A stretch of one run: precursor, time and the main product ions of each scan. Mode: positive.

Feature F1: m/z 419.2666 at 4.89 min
BEGIN PEAKS
pk 84.0815 28
pk 105.0698 22
pk 110.0695 36
pk 122.0721 29
pk 130.0877 31
pk 132.1013 21
pk 138.0779 20
pk 166.0745 21
pk 167.0672 22
pk 167.1340 24
pk 191.1285 22
pk 206.1550 21
pk 207.1623 22
pk 212.0887 41
pk 212.1261 23
pk 213.1081 48
pk 214.1195 881
pk 215.1211 107
pk 224.0828 25
pk 226.0724 21
pk 227.1202 21
pk 228.1356 1000
pk 229.1385 183
pk 230.1445 23
pk 232.1255 24
pk 240.1279 21
pk 259.0388 24
pk 262.1150 24
pk 326.0958 21
pk 326.1568 22
pk 331.2093 25
pk 352.1729 21
pk 363.1118 22
END PEAKS

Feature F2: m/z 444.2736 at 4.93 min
BEGIN PEAKS
pk 58.9105 122
pk 112.0823 115
pk 129.0993 119
pk 132.0853 130
pk 145.0281 115
pk 153.0822 119
pk 158.0843 216
pk 169.1677 113
pk 171.8047 109
pk 172.0974 299
pk 184.0259 142
pk 194.0749 157
pk 197.1301 164
pk 211.1441 134
pk 212.1241 112
pk 223.0744 187
pk 225.0931 110
pk 237.0932 222
pk 240.0843 182
pk 247.0805 178
pk 253.1299 136
pk 255.0679 112
pk 255.1005 1000
pk 262.0697 124
pk 265.0845 178
pk 277.8475 130
pk 294.1259 110
pk 297.1106 326
pk 297.2316 118
pk 313.7906 110
pk 323.2376 121
pk 353.1740 357
pk 354.1820 167
pk 371.1596 112
pk 409.2387 119
pk 416.2262 130
END PEAKS

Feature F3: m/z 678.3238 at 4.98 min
BEGIN PEAKS
pk 84.0466 79
pk 86.0945 123
pk 101.0742 89
pk 105.0504 80
pk 110.0712 82
pk 121.1064 76
pk 129.0983 97
pk 183.1471 479
pk 189.0923 72
pk 211.1441 324
pk 215.1381 71
pk 229.1536 166
pk 258.0468 111
pk 297.0688 72
pk 301.1339 83
pk 314.1713 96
pk 325.1286 1000
pk 326.1348 190
pk 326.2036 239
pk 327.2092 78
pk 353.1229 420
pk 354.1279 153
pk 377.2277 77
pk 404.1413 70
pk 416.2023 71
pk 426.2052 76
pk 450.1719 70
pk 452.1809 90
pk 506.1444 70
pk 533.2039 74
pk 534.4255 70
pk 541.9744 81
pk 554.6440 74
pk 605.2889 70
pk 623.6480 76
pk 624.2239 104
END PEAKS

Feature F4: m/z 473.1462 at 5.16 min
BEGIN PEAKS
pk 98.0613 133
pk 100.0745 102
pk 110.0745 107
pk 120.0804 153
pk 129.1025 228
pk 166.0693 117
pk 172.0342 112
pk 173.1075 131
pk 175.0099 117
pk 178.1282 121
pk 203.1096 107
pk 205.0223 159
pk 210.1257 106
pk 212.0867 114
pk 217.1315 111
pk 264.0540 129
pk 268.9703 128
pk 279.0750 117
pk 282.1118 143
pk 309.1298 112
pk 314.1196 104
pk 315.0563 129
pk 316.0556 104
pk 322.1666 107
pk 335.9437 126
pk 341.1498 109
pk 371.2267 141
pk 384.1428 111
pk 394.7023 107
pk 401.9823 109
pk 404.0693 106
pk 409.1735 364
pk 417.0838 292
pk 429.1362 107
pk 439.1133 116
pk 473.1476 1000
END PEAKS

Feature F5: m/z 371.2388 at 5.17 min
BEGIN PEAKS
pk 84.0806 53
pk 92.9641 56
pk 110.0670 54
pk 112.9913 59
pk 129.0622 51
pk 136.1322 57
pk 136.9987 57
pk 143.9960 57
pk 158.0607 54
pk 167.0673 103
pk 184.1529 61
pk 203.1197 55
pk 211.1440 64
pk 212.0983 59
pk 226.0871 51
pk 229.0621 74
pk 233.9250 57
pk 250.1334 54
pk 266.1250 68
pk 266.1935 54
pk 268.1255 58
pk 270.0472 57
pk 271.0869 57
pk 273.1345 132
pk 276.8315 52
pk 283.0273 61
pk 289.1246 60
pk 291.1101 54
pk 305.2094 52
pk 307.0352 52
pk 312.1065 51
pk 329.1942 109
pk 343.1079 54
pk 348.1004 53
pk 351.2003 57
pk 371.2397 1000
END PEAKS

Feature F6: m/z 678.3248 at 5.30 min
BEGIN PEAKS
pk 95.0119 45
pk 116.0692 124
pk 125.9066 40
pk 166.0896 36
pk 172.1150 35
pk 173.1023 52
pk 183.1490 1000
pk 184.1538 191
pk 185.1538 41
pk 206.1709 42
pk 211.1445 634
pk 212.1471 157
pk 229.1546 89
pk 230.1581 49
pk 240.0415 246
pk 241.0444 64
pk 258.0513 423
pk 259.0544 73
pk 260.0520 58
pk 325.1290 977
pk 325.1751 69
pk 326.1319 177
pk 326.2060 176
pk 327.2095 74
pk 353.1227 793
pk 354.1274 114
pk 387.1054 36
pk 414.0718 43
pk 430.2198 36
pk 447.0800 39
pk 450.1786 98
pk 451.1803 54
pk 563.2622 66
pk 563.5303 35
pk 564.2555 39
pk 617.3446 35
END PEAKS

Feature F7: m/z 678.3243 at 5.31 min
BEGIN PEAKS
pk 90.0794 45
pk 116.0706 118
pk 143.1220 49
pk 166.0720 51
pk 166.2104 47
pk 183.1488 642
pk 184.1515 196
pk 197.1304 63
pk 211.1440 438
pk 212.1450 84
pk 229.1547 121
pk 240.0385 141
pk 244.1292 52
pk 257.0596 42
pk 258.0501 397
pk 259.0534 55
pk 260.9471 42
pk 271.1167 45
pk 304.1687 58
pk 309.8738 41
pk 325.1286 1000
pk 326.1329 222
pk 326.2056 231
pk 327.1345 65
pk 327.2056 75
pk 353.1221 567
pk 354.1252 95
pk 355.1325 81
pk 360.1527 43
pk 450.1738 162
pk 525.1291 42
pk 527.1462 42
pk 563.2681 60
pk 605.6171 61
pk 609.6057 42
pk 621.1987 42
END PEAKS

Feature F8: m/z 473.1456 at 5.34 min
BEGIN PEAKS
pk 104.1043 67
pk 115.0843 79
pk 123.1141 65
pk 131.0571 67
pk 138.0921 64
pk 141.1337 63
pk 166.0643 68
pk 172.0970 116
pk 178.1362 70
pk 184.0651 66
pk 187.1022 64
pk 200.1590 83
pk 216.0801 70
pk 226.0782 70
pk 253.0057 82
pk 256.1296 100
pk 260.7344 72
pk 265.0790 65
pk 276.1275 69
pk 280.1588 68
pk 289.0518 68
pk 292.1796 72
pk 309.1218 79
pk 312.1101 66
pk 326.1572 64
pk 386.2457 68
pk 395.7259 65
pk 400.1035 70
pk 409.1758 1000
pk 410.1778 328
pk 425.2333 121
pk 428.2144 67
pk 442.1679 71
pk 447.2484 77
pk 453.2250 71
pk 473.1459 658
END PEAKS

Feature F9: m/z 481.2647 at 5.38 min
BEGIN PEAKS
pk 86.0945 102
pk 101.0685 64
pk 106.9713 79
pk 130.0690 68
pk 146.0617 173
pk 147.1135 72
pk 161.0974 323
pk 165.0462 63
pk 171.0630 69
pk 172.0977 175
pk 175.1270 59
pk 177.0870 86
pk 180.0994 63
pk 184.1069 59
pk 188.0698 241
pk 189.0740 67
pk 192.0999 65
pk 194.1884 62
pk 205.1006 68
pk 210.1572 73
pk 219.9570 59
pk 240.0820 65
pk 257.0624 68
pk 259.1029 67
pk 263.1728 68
pk 267.1476 66
pk 284.0480 60
pk 292.1521 105
pk 294.0817 61
pk 296.9555 68
pk 300.0499 60
pk 300.1532 64
pk 303.1499 64
pk 331.2057 73
pk 414.1364 68
pk 481.2611 1000
END PEAKS

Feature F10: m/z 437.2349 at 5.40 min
BEGIN PEAKS
pk 86.0595 111
pk 98.0593 102
pk 144.0747 102
pk 155.1180 152
pk 167.0801 106
pk 174.9824 124
pk 184.0784 94
pk 185.0035 89
pk 199.0354 92
pk 201.0343 89
pk 210.0363 93
pk 233.1918 113
pk 234.0313 120
pk 234.1950 232
pk 235.1438 97
pk 237.2046 98
pk 243.1346 124
pk 247.9281 90
pk 248.0627 93
pk 261.9200 92
pk 261.9618 96
pk 271.0937 93
pk 295.1976 121
pk 298.9395 93
pk 299.0557 98
pk 312.9990 98
pk 313.2222 116
pk 323.6802 92
pk 371.2005 115
pk 380.2256 105
pk 389.1849 90
pk 393.1123 96
pk 394.2126 96
pk 400.7118 98
pk 430.7296 159
pk 437.2342 1000
END PEAKS

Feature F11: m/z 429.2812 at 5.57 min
BEGIN PEAKS
pk 86.0963 44
pk 95.0862 41
pk 102.0538 36
pk 105.0711 63
pk 124.9893 33
pk 130.0850 36
pk 133.0649 56
pk 144.0699 41
pk 144.0985 33
pk 159.0644 39
pk 161.0914 42
pk 172.0954 36
pk 173.0734 33
pk 189.1551 41
pk 191.0865 33
pk 217.1155 37
pk 223.1585 35
pk 259.1350 35
pk 271.9909 34
pk 281.9948 33
pk 293.1519 35
pk 310.1849 35
pk 322.6662 38
pk 323.6655 33
pk 324.1647 53
pk 338.2684 38
pk 366.6927 34
pk 367.1712 39
pk 371.1997 51
pk 371.2594 40
pk 380.2033 41
pk 385.2012 39
pk 387.2349 105
pk 388.2332 39
pk 393.1516 37
pk 429.2834 1000
END PEAKS

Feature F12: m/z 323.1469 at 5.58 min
BEGIN PEAKS
pk 85.0849 106
pk 101.9474 117
pk 120.9337 110
pk 124.1197 172
pk 137.0615 132
pk 140.0565 112
pk 141.0298 108
pk 142.0609 106
pk 145.0977 117
pk 146.9859 110
pk 156.9755 120
pk 164.1124 147
pk 190.0017 123
pk 193.1319 118
pk 197.9762 115
pk 201.0203 240
pk 205.0878 108
pk 213.1331 120
pk 215.0336 194
pk 215.9759 115
pk 218.0129 113
pk 225.9557 140
pk 245.9999 150
pk 260.0132 248
pk 261.0232 171
pk 271.0966 123
pk 278.0235 312
pk 278.0665 127
pk 290.0217 252
pk 291.0220 140
pk 299.0889 106
pk 301.1875 106
pk 303.2782 122
pk 308.0331 461
pk 313.2032 108
pk 323.1457 1000
END PEAKS

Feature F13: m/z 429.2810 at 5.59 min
BEGIN PEAKS
pk 81.0970 39
pk 107.0474 42
pk 110.0718 39
pk 112.9850 44
pk 128.9854 40
pk 129.0995 58
pk 133.0675 86
pk 134.0717 37
pk 137.9846 43
pk 147.9660 41
pk 158.1007 41
pk 163.0325 40
pk 169.1369 39
pk 172.0963 75
pk 212.0938 39
pk 227.1468 42
pk 235.0086 41
pk 244.0996 46
pk 261.1006 39
pk 269.0426 40
pk 271.1492 41
pk 275.1078 37
pk 281.1278 43
pk 293.0670 37
pk 303.9363 38
pk 305.1782 44
pk 312.0855 39
pk 315.1481 39
pk 323.6622 45
pk 324.1607 49
pk 359.1768 43
pk 387.2366 140
pk 388.2387 61
pk 399.0108 43
pk 408.7218 49
pk 429.2821 1000
END PEAKS

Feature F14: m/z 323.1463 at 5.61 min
BEGIN PEAKS
pk 93.0676 77
pk 119.9585 70
pk 123.0942 81
pk 127.0131 77
pk 128.8522 73
pk 138.1294 86
pk 144.0795 76
pk 149.1312 80
pk 150.0624 69
pk 152.0340 108
pk 155.0816 90
pk 159.0419 78
pk 161.0562 84
pk 161.0966 73
pk 164.8778 87
pk 164.9977 78
pk 174.1316 70
pk 182.1111 81
pk 186.9010 77
pk 201.0068 93
pk 209.1011 93
pk 220.9902 79
pk 230.0030 116
pk 251.1247 148
pk 260.0100 372
pk 266.0443 81
pk 278.0201 216
pk 280.1919 80
pk 283.1477 81
pk 285.1716 77
pk 290.0182 201
pk 299.0936 76
pk 301.1322 98
pk 308.0337 218
pk 321.1648 71
pk 323.1461 1000
END PEAKS

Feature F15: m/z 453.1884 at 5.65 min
BEGIN PEAKS
pk 107.0844 104
pk 114.0587 100
pk 116.0737 86
pk 128.1492 108
pk 129.0034 85
pk 131.9780 86
pk 133.0673 168
pk 137.1359 132
pk 144.9708 90
pk 170.0998 89
pk 172.0984 143
pk 201.1225 97
pk 212.1474 120
pk 221.9101 88
pk 222.9358 107
pk 230.8975 100
pk 231.0304 92
pk 231.1090 86
pk 250.9451 88
pk 251.0710 85
pk 254.1419 93
pk 256.0945 88
pk 259.9901 90
pk 269.1071 92
pk 293.0653 93
pk 306.8508 86
pk 313.2048 135
pk 341.6660 86
pk 373.0771 92
pk 390.1815 132
pk 393.2226 131
pk 395.0984 95
pk 433.1437 89
pk 435.9573 86
pk 443.1381 92
pk 453.1850 1000
END PEAKS

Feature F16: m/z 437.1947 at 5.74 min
BEGIN PEAKS
pk 81.0719 245
pk 110.0712 213
pk 118.9222 201
pk 142.0466 201
pk 147.1208 213
pk 149.1337 238
pk 177.0791 207
pk 183.0485 232
pk 184.9522 210
pk 190.1187 191
pk 206.0739 201
pk 213.9958 223
pk 217.1390 238
pk 218.1831 204
pk 227.9530 191
pk 230.0655 223
pk 235.1579 201
pk 247.0338 232
pk 247.1307 210
pk 257.0179 194
pk 267.1510 194
pk 283.0240 213
pk 312.1100 191
pk 324.9484 314
pk 327.9581 210
pk 331.2132 191
pk 332.1725 197
pk 336.1769 254
pk 356.0635 194
pk 361.2283 197
pk 365.1985 197
pk 366.1031 216
pk 372.2445 220
pk 381.2651 210
pk 394.1930 194
pk 437.1917 1000
END PEAKS

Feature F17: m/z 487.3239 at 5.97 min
BEGIN PEAKS
pk 105.0271 35
pk 105.0665 59
pk 109.1000 37
pk 110.0691 35
pk 126.0674 35
pk 135.0807 38
pk 137.1383 44
pk 144.0485 35
pk 159.0344 43
pk 163.1035 40
pk 166.0412 38
pk 172.0967 73
pk 173.0290 50
pk 179.1245 41
pk 194.9843 37
pk 228.0731 40
pk 231.0910 35
pk 236.9598 35
pk 240.1189 42
pk 243.2710 36
pk 246.0631 44
pk 248.0847 37
pk 298.8083 41
pk 299.2589 36
pk 300.2585 65
pk 311.0784 57
pk 312.0939 38
pk 319.2476 47
pk 329.1147 37
pk 377.0269 35
pk 445.2745 71
pk 455.4281 39
pk 455.7039 35
pk 459.2242 41
pk 481.8033 38
pk 487.3238 1000
END PEAKS

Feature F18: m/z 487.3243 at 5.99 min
BEGIN PEAKS
pk 95.0882 123
pk 98.9750 97
pk 105.0352 128
pk 110.0712 113
pk 116.0694 108
pk 120.0847 110
pk 129.0531 102
pk 136.9292 115
pk 151.0087 120
pk 169.0590 102
pk 172.0967 176
pk 183.0969 110
pk 193.2091 100
pk 197.1274 146
pk 204.0641 102
pk 211.0515 105
pk 212.0924 159
pk 229.0797 99
pk 231.1604 107
pk 233.0562 123
pk 247.0368 97
pk 250.0673 115
pk 270.1560 107
pk 300.2595 154
pk 302.1239 97
pk 316.0802 100
pk 326.9868 115
pk 327.0335 100
pk 334.0735 125
pk 361.6779 102
pk 383.1031 99
pk 423.1369 105
pk 428.2594 123
pk 445.2769 309
pk 458.6832 108
pk 487.3215 1000
END PEAKS

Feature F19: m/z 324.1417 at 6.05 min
BEGIN PEAKS
pk 56.9273 129
pk 95.0468 161
pk 105.0333 145
pk 109.0019 137
pk 109.0995 175
pk 115.0417 157
pk 130.9616 159
pk 140.0456 143
pk 150.0844 141
pk 160.9983 137
pk 167.0610 843
pk 177.0076 135
pk 185.0707 958
pk 186.0083 218
pk 186.1084 137
pk 188.0879 151
pk 195.0536 252
pk 203.1085 133
pk 211.0922 135
pk 213.0643 288
pk 215.0353 153
pk 227.9836 129
pk 245.9968 185
pk 255.1127 190
pk 260.0111 302
pk 263.1344 163
pk 265.1757 216
pk 272.1289 220
pk 278.0241 214
pk 280.1465 1000
pk 281.1470 157
pk 290.0204 157
pk 293.0774 131
pk 308.0352 256
pk 309.0333 149
pk 322.0491 131
END PEAKS

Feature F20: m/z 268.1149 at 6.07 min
BEGIN PEAKS
pk 54.0548 651
pk 84.9585 651
pk 93.0696 744
pk 95.0844 663
pk 101.0604 1000
pk 107.0887 779
pk 115.0508 744
pk 121.1000 814
pk 124.1242 651
pk 128.9853 942
pk 130.0329 884
pk 136.9267 744
pk 141.0936 663
pk 143.0936 779
pk 156.0828 698
pk 158.1898 918
pk 164.0953 779
pk 177.0000 732
pk 180.9944 674
pk 186.1145 756
pk 186.2192 651
pk 187.1132 651
pk 193.1209 802
pk 194.9651 628
pk 195.0900 663
pk 195.1400 674
pk 199.0188 674
pk 211.1022 930
pk 213.9462 663
pk 225.1060 791
pk 234.1624 663
pk 235.1307 663
pk 240.1222 768
pk 247.1153 698
pk 258.9402 663
pk 265.1329 791
END PEAKS

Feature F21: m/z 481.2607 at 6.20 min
BEGIN PEAKS
pk 113.9993 79
pk 120.0826 78
pk 134.9658 66
pk 159.1171 68
pk 172.0955 105
pk 173.1046 67
pk 184.0735 65
pk 195.0026 162
pk 200.1335 69
pk 230.0859 65
pk 237.0792 80
pk 243.0510 98
pk 248.9057 116
pk 254.1054 66
pk 256.0088 67
pk 273.0674 69
pk 274.1229 75
pk 279.0950 92
pk 285.1293 70
pk 287.1792 69
pk 292.0504 76
pk 300.2085 72
pk 302.1024 73
pk 302.1335 75
pk 309.0553 68
pk 314.0974 78
pk 320.1078 65
pk 337.1013 142
pk 352.6584 76
pk 368.1675 67
pk 385.4725 68
pk 388.1897 78
pk 400.2148 74
pk 423.1781 71
pk 441.2863 82
pk 481.2598 1000
END PEAKS

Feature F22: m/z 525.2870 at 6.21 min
BEGIN PEAKS
pk 125.1316 60
pk 130.0884 78
pk 150.0675 61
pk 156.0752 84
pk 173.0761 69
pk 174.0844 61
pk 175.0877 69
pk 190.9612 60
pk 212.0862 88
pk 223.0636 66
pk 265.1179 66
pk 265.2150 67
pk 273.1364 65
pk 275.1898 63
pk 278.0699 79
pk 278.9622 67
pk 284.0952 68
pk 299.0249 70
pk 299.1143 73
pk 326.1608 61
pk 329.1328 69
pk 331.0867 64
pk 337.1042 398
pk 338.1082 115
pk 351.0291 77
pk 359.0028 68
pk 359.1874 69
pk 362.0600 78
pk 371.0860 64
pk 385.8275 86
pk 393.7118 67
pk 421.4909 65
pk 439.3801 68
pk 447.1775 117
pk 483.1963 72
pk 525.2902 1000
END PEAKS

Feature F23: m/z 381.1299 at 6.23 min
BEGIN PEAKS
pk 84.0794 60
pk 93.0676 54
pk 116.0716 64
pk 119.0501 78
pk 119.0826 48
pk 129.0983 49
pk 136.0742 46
pk 142.0134 68
pk 142.9293 65
pk 149.0756 60
pk 158.9942 51
pk 161.1369 56
pk 172.0756 107
pk 173.0797 48
pk 179.1324 59
pk 180.9380 50
pk 214.0772 53
pk 230.1702 51
pk 234.1895 52
pk 237.7682 48
pk 239.0542 47
pk 263.8440 52
pk 271.9614 46
pk 278.9421 53
pk 289.9987 48
pk 293.1315 51
pk 295.1600 54
pk 297.1714 78
pk 301.0355 48
pk 305.9494 49
pk 320.2178 47
pk 328.6748 56
pk 332.2218 47
pk 335.9327 51
pk 354.2091 50
pk 381.1301 1000
END PEAKS

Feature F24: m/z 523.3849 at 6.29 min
BEGIN PEAKS
pk 102.0899 579
pk 107.0823 474
pk 133.0643 511
pk 145.0976 496
pk 149.0705 489
pk 153.1069 556
pk 157.1220 1000
pk 172.1019 812
pk 180.9942 692
pk 185.1387 459
pk 191.0791 466
pk 192.9605 436
pk 198.9837 594
pk 208.9242 466
pk 232.1224 534
pk 240.0407 451
pk 257.1230 744
pk 262.2900 436
pk 265.0950 534
pk 272.1155 451
pk 277.0099 474
pk 295.1531 714
pk 313.2112 489
pk 320.1776 511
pk 321.1326 511
pk 331.1877 631
pk 340.2345 489
pk 358.2610 511
pk 389.2319 451
pk 398.0898 564
pk 399.7057 504
pk 425.1674 534
pk 428.9960 624
pk 467.1383 451
pk 481.2404 556
pk 503.3842 459
END PEAKS

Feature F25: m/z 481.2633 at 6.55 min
BEGIN PEAKS
pk 79.0514 75
pk 95.0843 68
pk 166.2179 62
pk 172.0973 143
pk 173.1023 58
pk 176.9204 64
pk 177.1293 68
pk 184.8791 84
pk 186.1095 64
pk 187.0124 64
pk 197.1274 74
pk 216.0682 59
pk 223.1615 58
pk 246.9057 69
pk 249.1879 71
pk 252.1525 77
pk 252.9454 59
pk 254.0972 76
pk 268.1005 59
pk 273.0935 76
pk 274.1457 66
pk 282.8065 74
pk 300.1498 61
pk 302.8489 76
pk 323.1575 93
pk 325.1992 69
pk 339.2917 216
pk 340.2974 158
pk 352.8300 72
pk 421.2458 61
pk 425.8194 61
pk 449.2218 58
pk 462.0184 72
pk 466.2108 65
pk 479.2113 96
pk 481.2622 1000
END PEAKS

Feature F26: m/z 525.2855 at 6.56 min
BEGIN PEAKS
pk 100.0734 84
pk 110.0691 65
pk 113.0610 79
pk 159.0894 64
pk 164.9262 74
pk 165.0906 80
pk 180.1101 76
pk 181.0611 71
pk 205.1275 64
pk 225.1511 76
pk 226.9460 74
pk 228.0610 74
pk 235.1375 68
pk 242.9610 76
pk 244.9480 133
pk 247.1431 71
pk 256.0436 70
pk 256.1613 66
pk 271.0469 64
pk 292.1692 74
pk 293.1349 85
pk 293.1996 65
pk 305.0807 66
pk 312.2961 76
pk 321.9846 64
pk 335.0152 71
pk 338.1149 70
pk 341.0967 68
pk 353.1250 115
pk 378.3286 75
pk 392.8719 66
pk 400.8192 66
pk 501.3304 78
pk 521.6768 69
pk 523.2826 87
pk 525.2885 1000
END PEAKS

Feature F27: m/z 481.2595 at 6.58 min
BEGIN PEAKS
pk 81.0684 82
pk 97.0619 85
pk 97.1011 111
pk 101.0602 95
pk 111.1131 98
pk 129.1322 97
pk 149.1385 86
pk 155.1429 89
pk 158.0082 99
pk 163.8584 94
pk 164.9160 82
pk 172.1217 87
pk 176.9073 89
pk 177.0342 89
pk 181.1467 97
pk 182.0709 112
pk 185.0901 82
pk 191.1617 85
pk 194.0307 90
pk 245.1535 86
pk 266.9269 104
pk 276.1176 82
pk 284.1789 95
pk 299.1933 99
pk 310.2831 103
pk 323.1498 138
pk 330.0927 101
pk 339.2908 241
pk 340.2847 97
pk 349.2696 91
pk 364.0294 98
pk 380.6638 82
pk 389.2713 85
pk 479.2107 122
pk 479.2924 95
pk 481.2616 1000
END PEAKS

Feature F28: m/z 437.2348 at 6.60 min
BEGIN PEAKS
pk 47.0500 101
pk 106.0646 112
pk 117.0696 105
pk 129.0938 113
pk 130.0872 119
pk 140.0716 131
pk 144.9134 103
pk 172.0960 204
pk 172.1177 108
pk 173.0789 105
pk 176.0280 122
pk 198.9710 112
pk 201.1302 103
pk 211.1424 99
pk 211.9623 105
pk 214.0657 121
pk 244.0996 108
pk 255.0714 115
pk 268.1690 105
pk 283.1043 101
pk 298.1799 135
pk 305.1365 108
pk 305.1712 113
pk 306.9587 103
pk 324.9091 129
pk 334.1391 113
pk 342.0447 110
pk 353.1453 105
pk 359.2401 133
pk 361.1528 103
pk 371.2826 101
pk 379.2767 108
pk 398.1972 121
pk 421.2747 103
pk 435.2251 145
pk 437.2341 1000
END PEAKS

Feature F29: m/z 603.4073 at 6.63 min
BEGIN PEAKS
pk 167.0390 29
pk 172.0263 32
pk 186.1109 32
pk 201.0399 48
pk 203.0715 28
pk 235.2706 28
pk 235.9815 29
pk 237.9766 31
pk 255.7287 34
pk 270.9036 28
pk 276.1339 27
pk 280.8676 28
pk 281.1342 27
pk 282.1817 27
pk 295.1941 34
pk 302.6863 35
pk 323.1519 40
pk 330.1683 27
pk 337.0630 28
pk 361.1941 27
pk 361.4397 30
pk 393.1280 28
pk 400.0912 28
pk 413.0167 30
pk 423.1614 27
pk 424.9215 40
pk 437.1825 31
pk 439.1465 32
pk 452.1293 31
pk 522.8623 30
pk 525.0919 35
pk 561.1888 32
pk 561.3547 37
pk 573.3704 27
pk 584.2212 32
pk 603.4064 1000
END PEAKS

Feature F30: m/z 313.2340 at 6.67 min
BEGIN PEAKS
pk 93.0677 135
pk 111.0431 96
pk 117.0653 96
pk 118.9157 107
pk 131.0890 101
pk 133.1086 112
pk 133.1660 103
pk 143.0884 94
pk 145.0163 91
pk 147.0799 131
pk 151.0796 91
pk 156.8884 130
pk 157.9608 114
pk 169.0593 108
pk 169.1084 107
pk 173.0264 115
pk 173.0473 107
pk 183.1551 133
pk 186.9228 108
pk 189.0486 92
pk 190.1763 137
pk 191.0710 114
pk 208.9287 94
pk 211.0950 92
pk 216.0537 96
pk 221.8777 91
pk 222.0494 114
pk 228.1362 98
pk 234.9842 92
pk 251.1153 92
pk 252.1085 92
pk 265.2409 92
pk 271.1754 96
pk 303.1467 103
pk 309.1707 96
pk 313.2343 1000
END PEAKS

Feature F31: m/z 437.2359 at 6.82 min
BEGIN PEAKS
pk 87.0414 59
pk 121.0985 55
pk 142.9364 58
pk 147.0412 58
pk 155.0661 55
pk 159.1061 73
pk 168.9249 59
pk 173.0760 66
pk 173.1022 57
pk 177.0130 59
pk 185.0035 61
pk 192.1771 52
pk 197.0632 57
pk 203.1112 51
pk 210.0392 68
pk 229.1099 57
pk 238.1086 51
pk 247.0338 54
pk 247.0869 58
pk 247.1650 69
pk 257.1134 52
pk 264.1121 61
pk 272.1516 59
pk 279.1497 65
pk 295.0678 59
pk 300.2325 65
pk 303.1846 57
pk 303.8044 55
pk 315.2009 55
pk 321.2752 51
pk 330.0384 66
pk 351.1779 62
pk 391.2896 57
pk 393.2857 58
pk 395.1802 52
pk 437.2339 1000
END PEAKS

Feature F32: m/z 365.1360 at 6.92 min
BEGIN PEAKS
pk 97.9906 77
pk 116.9622 76
pk 121.0475 89
pk 135.1253 92
pk 140.9921 87
pk 150.0553 80
pk 164.1182 74
pk 165.1333 77
pk 167.0161 80
pk 168.0813 81
pk 170.0755 86
pk 178.9941 77
pk 188.9149 76
pk 195.0456 78
pk 197.1388 74
pk 209.0984 80
pk 230.9643 80
pk 237.1150 76
pk 243.0931 112
pk 249.1820 80
pk 252.1339 81
pk 257.1520 97
pk 271.1363 91
pk 278.1927 86
pk 299.1023 82
pk 303.1642 83
pk 307.1366 80
pk 307.2028 77
pk 312.1314 78
pk 319.2266 77
pk 324.2217 74
pk 325.1476 80
pk 327.1523 77
pk 327.1823 98
pk 363.2031 105
pk 365.1341 1000
END PEAKS

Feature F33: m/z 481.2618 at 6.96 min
BEGIN PEAKS
pk 87.0397 57
pk 112.1182 61
pk 141.0723 53
pk 148.1098 54
pk 158.0783 52
pk 172.0986 102
pk 177.0583 63
pk 179.1139 52
pk 183.0809 59
pk 186.1125 53
pk 198.1476 53
pk 215.0207 63
pk 229.1402 56
pk 233.0807 52
pk 239.0637 52
pk 242.0697 51
pk 244.1369 50
pk 254.1017 111
pk 256.9798 59
pk 259.1288 51
pk 264.2078 64
pk 277.1161 53
pk 297.2300 57
pk 299.0972 59
pk 313.2719 161
pk 314.9683 52
pk 321.2327 59
pk 360.2469 53
pk 387.8844 68
pk 388.9500 68
pk 402.1180 57
pk 437.0375 62
pk 444.2688 61
pk 445.2246 51
pk 479.2783 52
pk 481.2614 1000
END PEAKS

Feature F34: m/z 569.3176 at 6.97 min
BEGIN PEAKS
pk 105.0332 145
pk 133.0696 147
pk 152.0634 169
pk 156.1100 135
pk 158.0832 143
pk 158.1132 118
pk 161.8949 118
pk 164.9170 116
pk 172.0935 227
pk 177.0448 120
pk 186.1084 135
pk 194.1608 124
pk 203.1226 129
pk 207.1397 131
pk 213.0983 114
pk 224.8872 131
pk 244.1431 151
pk 269.0877 122
pk 277.1822 108
pk 306.1547 122
pk 311.0399 116
pk 314.1819 127
pk 321.2718 155
pk 322.1346 114
pk 325.2296 141
pk 336.1041 118
pk 343.1596 125
pk 346.0082 120
pk 353.8278 108
pk 365.1363 300
pk 404.0495 114
pk 468.1359 110
pk 510.2588 112
pk 526.5463 129
pk 551.2413 139
pk 569.3138 1000
END PEAKS

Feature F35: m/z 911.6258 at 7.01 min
BEGIN PEAKS
pk 86.1038 32
pk 118.0978 33
pk 151.0405 42
pk 172.1020 42
pk 177.1321 34
pk 226.0692 36
pk 257.0180 32
pk 286.8391 44
pk 299.1727 56
pk 339.1430 32
pk 372.9621 31
pk 386.1245 42
pk 391.0893 32
pk 405.2770 34
pk 442.1678 32
pk 452.8950 38
pk 465.8935 31
pk 492.3276 31
pk 495.0217 32
pk 501.9540 32
pk 525.4704 32
pk 553.5960 36
pk 593.1322 34
pk 690.1274 32
pk 732.6807 36
pk 736.8350 38
pk 763.0118 33
pk 812.3621 42
pk 817.4123 36
pk 823.2308 32
pk 836.5963 36
pk 853.2309 34
pk 853.5386 31
pk 895.5071 44
pk 909.7024 31
pk 911.6252 1000
END PEAKS

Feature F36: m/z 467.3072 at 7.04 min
BEGIN PEAKS
pk 93.1251 66
pk 116.0758 80
pk 158.0856 64
pk 159.0844 68
pk 163.1085 66
pk 176.0859 69
pk 191.1314 66
pk 197.1302 66
pk 203.1140 81
pk 215.1400 72
pk 216.1062 64
pk 217.0979 81
pk 228.1387 73
pk 237.0087 63
pk 240.0835 116
pk 265.1144 79
pk 279.1712 75
pk 281.1042 72
pk 296.1375 64
pk 298.1008 94
pk 310.1009 65
pk 331.2130 113
pk 347.1821 74
pk 385.2615 66
pk 385.8158 74
pk 387.1992 65
pk 389.2568 87
pk 390.2601 69
pk 395.0497 65
pk 396.1291 100
pk 421.8499 69
pk 427.1333 65
pk 429.2802 101
pk 464.8040 71
pk 465.3009 93
pk 467.3054 1000
END PEAKS

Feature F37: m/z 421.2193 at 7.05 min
BEGIN PEAKS
pk 95.0863 55
pk 107.0803 54
pk 116.0673 67
pk 130.0804 71
pk 139.0210 52
pk 140.0189 52
pk 165.0871 62
pk 173.1022 61
pk 178.1229 64
pk 185.1090 53
pk 187.0777 56
pk 187.1457 56
pk 189.1798 67
pk 192.0973 57
pk 193.1208 59
pk 194.1276 53
pk 200.0969 63
pk 201.0964 56
pk 221.9161 53
pk 246.0787 61
pk 254.9951 54
pk 275.1077 66
pk 294.1467 52
pk 308.2172 53
pk 310.1311 60
pk 317.2142 55
pk 321.1292 52
pk 337.1654 59
pk 349.1943 96
pk 357.2385 60
pk 359.1933 74
pk 363.1667 81
pk 373.2116 56
pk 388.2562 53
pk 419.1808 60
pk 421.2175 1000
END PEAKS

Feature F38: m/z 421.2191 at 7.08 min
BEGIN PEAKS
pk 91.0517 150
pk 99.9324 146
pk 111.0830 142
pk 113.0019 181
pk 133.0995 122
pk 135.0998 128
pk 144.9924 116
pk 151.0821 128
pk 153.0062 132
pk 156.1026 126
pk 163.0503 114
pk 163.0934 144
pk 174.1238 165
pk 180.9890 118
pk 182.9384 118
pk 202.1012 118
pk 215.0674 130
pk 216.1765 128
pk 268.9998 126
pk 270.0375 122
pk 289.2209 122
pk 291.9248 130
pk 313.2143 120
pk 317.7826 118
pk 331.2184 177
pk 339.1899 134
pk 341.1998 114
pk 353.1730 114
pk 354.2206 114
pk 355.2202 134
pk 361.2172 132
pk 376.2209 154
pk 380.2336 132
pk 403.0313 114
pk 419.2658 114
pk 421.2209 1000
END PEAKS

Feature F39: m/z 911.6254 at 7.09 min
BEGIN PEAKS
pk 104.1064 81
pk 134.0184 71
pk 140.0683 74
pk 183.1455 102
pk 231.0790 72
pk 232.1711 72
pk 252.1307 89
pk 254.1136 80
pk 259.1704 70
pk 268.0844 88
pk 290.9170 70
pk 302.8803 74
pk 315.0776 72
pk 319.1555 85
pk 343.2223 72
pk 344.9811 70
pk 354.8719 75
pk 401.1739 87
pk 411.8464 78
pk 421.0912 70
pk 483.3275 70
pk 512.1595 88
pk 538.0806 70
pk 539.2756 98
pk 549.0129 77
pk 572.1246 71
pk 613.0605 89
pk 626.6701 98
pk 698.4288 72
pk 723.8941 72
pk 734.9641 80
pk 772.2645 75
pk 790.0703 88
pk 790.9422 102
pk 848.3839 75
pk 911.6279 1000
END PEAKS

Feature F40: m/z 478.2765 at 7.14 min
BEGIN PEAKS
pk 53.9364 68
pk 127.9085 84
pk 137.0661 63
pk 159.9657 64
pk 167.0364 64
pk 183.0538 79
pk 186.0052 71
pk 188.1095 62
pk 198.0802 78
pk 199.0886 82
pk 220.1605 75
pk 222.1081 103
pk 230.1189 70
pk 232.0225 62
pk 234.2685 67
pk 240.0818 63
pk 249.1164 107
pk 251.1623 78
pk 257.1434 62
pk 257.1676 73
pk 293.1689 94
pk 297.1577 69
pk 301.1355 69
pk 307.1013 67
pk 335.2007 87
pk 346.1855 69
pk 346.2483 67
pk 363.1385 64
pk 366.1486 63
pk 390.2404 64
pk 416.3034 70
pk 422.2129 226
pk 424.6675 67
pk 425.2084 63
pk 434.2117 64
pk 478.2754 1000
END PEAKS

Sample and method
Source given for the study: environmental samples
Mass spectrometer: maXis
Study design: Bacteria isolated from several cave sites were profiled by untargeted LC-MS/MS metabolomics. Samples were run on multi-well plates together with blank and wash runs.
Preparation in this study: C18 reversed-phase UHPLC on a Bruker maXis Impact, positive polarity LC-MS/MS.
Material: bacterial isolate
Setting: cave
Dataset: Cave Bacteria Metabolic Profiling
Tags: Cave Bacteria
